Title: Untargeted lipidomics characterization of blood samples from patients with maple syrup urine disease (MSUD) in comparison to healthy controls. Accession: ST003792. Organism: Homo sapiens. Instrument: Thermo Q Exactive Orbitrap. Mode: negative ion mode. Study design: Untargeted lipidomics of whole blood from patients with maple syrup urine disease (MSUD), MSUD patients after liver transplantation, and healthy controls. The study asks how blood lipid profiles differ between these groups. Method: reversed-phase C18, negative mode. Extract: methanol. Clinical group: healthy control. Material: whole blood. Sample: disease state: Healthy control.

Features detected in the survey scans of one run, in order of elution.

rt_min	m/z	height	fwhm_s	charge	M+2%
2.96	669.4508	2.5e5	4	1	-
2.96	749.5453	2.0e5	3	-	-
2.96	519.3903	1.9e5	15	1	-
2.96	738.5081	1.6e5	6	1	-
2.96	693.4500	1.4e5	4	1	-
2.96	616.4710	6.0e4	3	-	-
2.96	505.3331	5.6e4	6	-	-
2.96	212.1286	3.9e4	15	-	-
2.96	227.0921	3.6e4	14	-	-
2.96	213.0763	3.6e4	5	-	-
2.96	299.1493	3.5e4	17	-	-
2.96	313.1752	2.9e4	5	-	-
2.97	745.5508	2.7e5	3	1	-
2.97	134.8933	2.0e5	10	-	-
2.97	363.3271	1.2e5	3	-	-
2.97	762.5076	7.8e4	7	1	-
2.97	539.3261	6.0e4	18	-	-
2.97	709.5279	4.7e4	2	-	-
2.97	537.3818	3.7e4	4	-	-
2.97	307.1942	3.3e4	11	-	-
2.97	173.1173	3.2e4	15	-	-
2.97	153.0909	3.0e4	12	-	-
2.97	475.3820	2.8e4	4	-	-
2.97	327.2543	2.8e4	9	-	-
2.97	511.3598	2.8e4	5	-	-
2.97	182.9877	2.3e4	4	-	-
2.98	775.5616	2.6e5	3	1	-
2.98	657.4502	9.5e4	3	-	-
2.98	915.5994	8.1e4	2	-	-
2.98	821.5169	7.3e4	3	-	-
2.98	790.5028	6.6e4	3	1	-
2.98	769.5008	5.7e4	4	-	-
2.98	417.3401	5.4e4	19	-	-
2.98	1324.1492	4.1e4	2	-	-
2.98	625.3991	4.1e4	6	-	-
2.98	611.3837	3.3e4	9	-	-
2.99	239.0593	2.7e5	4	-	-
2.99	325.3112	2.3e5	4	1	-
2.99	745.5038	1.9e5	2	1	-
2.99	862.6123	1.3e5	6	-	-
2.99	619.4346	9.6e4	3	-	-
2.99	884.6001	8.5e4	5	1	-
2.99	820.5127	7.7e4	3	-	-
2.99	666.4730	7.1e4	3	-	-
2.99	471.2617	6.4e4	9	-	-
2.99	908.4384	6.4e4	2	-	-
2.99	1039.5449	4.7e4	3	2	-
2.99	211.1334	4.6e4	118	-	-
2.99	496.2702	4.4e4	4	-	-
2.99	924.4525	4.1e4	2	-	-
2.99	788.5231	3.6e4	5	-	-
2.99	295.2067	3.6e4	6	-	-
2.99	221.1210	3.0e4	8	-	-
2.99	611.4529	2.7e4	2	-	-
2.99	165.0398	1.6e5	4	-	-
2.99	521.3841	1.3e5	3	1	-
2.99	1126.0536	1.2e5	3	-	-
2.99	766.5031	1.1e5	4	-	-
2.99	716.5231	8.6e4	4	-	-
2.99	477.3584	6.9e4	5	-	-
2.99	886.6194	6.5e4	4	-	-
2.99	561.4887	6.3e4	9	-	-
2.99	351.2906	4.4e4	2	-	-
2.99	925.4567	4.3e4	2	-	-
3.01	984.6356	2.3e5	4	1	24
3.01	709.5046	2.3e5	2	-	-
3.01	736.6102	2.1e5	5	1	-
3.01	739.5842	1.8e5	3	1	-
3.01	806.5337	1.6e5	4	1	-
3.01	1485.0588	9.5e4	2	-	-
3.01	711.5049	9.3e4	2	-	-
3.01	843.5389	8.9e4	3	-	-
3.01	712.5669	6.3e4	2	-	-
3.01	536.3810	5.8e4	10	-	-
3.01	351.3269	5.6e4	6	-	-
3.01	726.5070	5.5e4	7	-	-
3.01	724.4936	4.7e4	11	-	-
3.01	683.5098	4.1e4	5	-	-
3.01	712.4987	3.5e4	6	-	-
3.01	135.0438	2.9e4	6	-	-
3.01	822.5291	2.5e5	4	1	-
3.01	772.5161	1.7e5	3	-	-
3.01	768.5193	1.6e5	3	-	-
3.01	792.5178	1.2e5	5	1	-
3.01	771.5188	1.2e5	2	-	-
3.01	742.5398	9.8e4	3	-	-
3.01	509.3619	8.6e4	15	1	-
3.01	507.4780	7.8e4	5	1	-
3.01	752.4883	6.2e4	4	-	-
3.01	811.5698	4.6e4	4	-	-
3.01	522.3225	4.0e4	7	-	-
3.01	301.1657	2.7e4	5	-	-
3.03	734.4626	2.7e5	3	-	-
3.03	449.2946	2.4e5	17	1	12
3.03	764.5238	2.1e5	11	-	-
3.03	161.0444	2.1e5	42	-	-
3.03	883.6535	1.5e5	3	1	-
3.04	771.3903	1.4e5	3	-	-
3.04	776.5257	6.5e4	4	-	-
3.06	864.5607	1.8e5	3	-	-
3.06	659.4676	1.2e5	5	-	-
3.06	945.5124	1.1e5	3	-	-
3.06	323.1683	5.1e4	4	-	-
3.06	183.0114	3.3e4	8	-	-
3.07	265.1479	2.7e5	18	-	-
3.07	892.5172	1.9e5	4	1	-
3.07	848.4872	1.8e5	4	-	-
3.07	202.8850	1.6e5	4	-	-
3.07	305.0230	1.1e5	6	-	-
3.07	419.2565	8.1e4	7	-	-
3.07	152.9945	7.8e4	8	-	-
3.08	679.4722	2.2e5	3	-	-
3.08	849.5482	1.8e5	4	-	-
3.08	685.4813	1.6e5	5	-	-
3.08	770.5329	1.4e5	5	-	-
3.08	829.5680	1.3e5	3	-	-
3.08	353.1999	6.2e4	7	-	-
3.08	207.0114	3.0e4	5	-	-
3.10	1485.0153	2.7e5	3	-	-
3.10	705.4862	2.6e5	4	-	-
3.10	818.5333	1.7e5	4	1	-
3.10	535.3581	1.1e5	7	-	-
3.10	595.3763	8.4e4	13	-	-
3.10	224.0272	4.0e4	11	-	-
3.11	239.0593	2.4e5	4	-	-
3.11	800.5461	2.4e5	5	-	-
3.11	899.5645	1.8e5	3	-	-
3.11	760.4892	1.7e5	4	-	-
3.11	871.5714	1.6e5	3	-	-
3.11	639.4847	9.8e4	4	-	-
3.11	387.0261	7.0e4	21	-	-
3.13	199.1332	6.8e4	41	-	-
3.18	733.5194	2.6e5	8	-	-
3.18	467.4103	1.8e5	8	-	-
3.18	515.3886	1.1e5	9	-	-
3.18	731.5033	1.0e5	6	-	-
3.18	241.1080	6.7e4	58	-	-
3.18	715.6106	5.9e4	8	-	-
3.20	735.5348	2.4e5	6	-	-
3.20	683.5025	1.6e5	5	-	-
3.20	327.1803	1.5e5	6	-	-
3.20	533.3518	1.4e5	9	1	-
3.20	327.2330	1.2e5	14	-	-
3.20	158.9379	1.1e5	6	-	-
3.20	173.0444	1.0e5	6	-	-
3.20	239.0772	9.6e4	11	-	-
3.20	786.5646	8.5e4	5	-	-
3.20	241.1806	6.5e4	13	-	-
3.22	848.5847	2.5e5	9	-	-
3.22	667.5150	2.0e5	5	-	-
3.22	393.3738	1.5e5	6	-	-
3.22	293.1793	1.4e5	8	-	-
3.22	159.9744	1.3e5	5	-	-
3.22	134.8931	1.1e5	10	-	-
3.22	811.5697	1.0e5	6	-	-
3.22	309.1740	9.8e4	14	-	-
3.22	277.1840	9.4e4	8	-	-
3.22	145.0492	4.4e4	14	-	-
3.24	481.4260	1.6e5	6	-	-
3.24	536.4072	7.2e4	25	-	-
3.26	681.5307	1.4e5	4	-	-
3.28	778.5365	2.7e5	4	-	-
3.28	1490.0528	2.0e5	4	-	-
3.28	1450.0789	1.5e5	4	-	-
3.28	1447.1185	1.2e5	4	-	-
3.28	838.5965	9.6e4	5	-	-
3.28	221.0662	6.8e4	24	-	-
3.30	381.3737	2.7e5	7	-	-
3.30	297.0469	8.5e4	8	-	-
3.33	829.6469	2.6e5	6	-	-
3.33	535.4074	2.3e5	20	-	-
3.33	626.5362	1.8e5	7	-	-
3.33	509.3616	1.2e5	14	-	-
3.33	461.3487	8.9e4	36	-	-
3.35	1490.1321	1.8e5	6	-	-
3.35	728.5949	1.2e5	6	-	-
3.35	519.3905	8.3e4	22	-	-
3.37	813.5406	2.3e5	6	-	-
3.37	413.2911	7.4e4	31	-	-
3.39	309.1741	6.6e4	10	-	-
3.41	758.5655	2.5e5	4	-	-
3.41	740.5576	1.8e5	6	-	-
3.41	637.5042	1.8e5	5	-	-
3.41	331.2643	1.6e5	9	-	-
3.41	699.4786	1.3e5	14	1	-
3.41	675.1865	9.2e4	14	-	-
3.44	1134.7890	2.5e5	5	-	-
3.44	612.5553	1.5e5	5	-	-
3.44	313.0786	1.1e5	22	-	-
3.46	663.5204	2.5e5	5	-	-
3.46	737.5709	1.3e5	11	-	-
3.46	738.5774	9.9e4	5	-	-
3.48	375.2938	6.0e4	26	-	-
3.50	988.7736	2.3e5	9	1	-
3.50	732.6155	1.6e5	6	-	-
3.50	165.0398	1.5e5	15	-	-
3.50	911.6925	8.9e4	5	-	-
3.52	728.5971	2.2e5	4	1	-
3.52	728.6271	2.1e5	10	-	-
3.52	1015.7191	2.1e5	5	1	-
